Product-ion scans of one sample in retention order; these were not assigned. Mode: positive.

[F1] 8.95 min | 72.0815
55.0553 887
56.0506 56
57.0584 264
72.0817 999

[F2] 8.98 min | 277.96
104.9930 999
147.0767 63
149.0239 202
157.0502 90
238.0369 90
256.0473 176

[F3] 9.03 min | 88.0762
70.0662 241
72.0454 91
72.0818 396
88.0766 999

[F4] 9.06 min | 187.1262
83.0864 105
88.0225 888
104.9931 615
142.0687 52
146.0609 43
187.1269 999

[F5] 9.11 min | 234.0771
112.0740 181
144.9934 736
217.1080 73
234.0779 999

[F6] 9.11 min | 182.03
98.9761 827
99.9795 42
116.9865 999
117.9899 57
134.9970 816
136.0005 49
140.0023 86
153.0075 87
158.0130 131

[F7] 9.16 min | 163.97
78.9530 101
101.0089 42
119.0196 283
119.9793 183
122.9425 65
124.0248 92
137.0301 77
140.9530 70
142.0354 999
158.9637 107
160.0460 178
163.9688 115

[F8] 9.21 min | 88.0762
70.0662 260
72.0454 77
72.0818 490
88.0766 999

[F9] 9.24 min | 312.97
91.0551 999
98.9761 106
116.9863 50
149.0239 523
205.0866 61
271.9406 144
272.9705 67
289.9514 916
290.9545 43
307.9620 385

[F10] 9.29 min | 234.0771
112.0741 161
144.9936 692
217.1081 62
234.0780 999

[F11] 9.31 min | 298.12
130.9389 68
136.0623 999
187.0017 242
243.0654 57
256.9653 151
274.9760 746
275.9801 49
292.9866 338

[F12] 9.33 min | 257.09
60.0456 73
66.0326 72
83.0226 191
98.9760 42
109.0379 52
116.9864 50
139.0120 260
141.0640 175
182.0179 999
225.0601 240

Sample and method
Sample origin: Avena barbata
Mass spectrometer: Q Exactive
Preparation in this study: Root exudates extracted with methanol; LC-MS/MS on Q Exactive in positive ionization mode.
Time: 6 weeks
Material: root exudate
Method: positive mode, MS/MS, Q Exactive
Extract: methanol
Setting: hydroponic culture
Project: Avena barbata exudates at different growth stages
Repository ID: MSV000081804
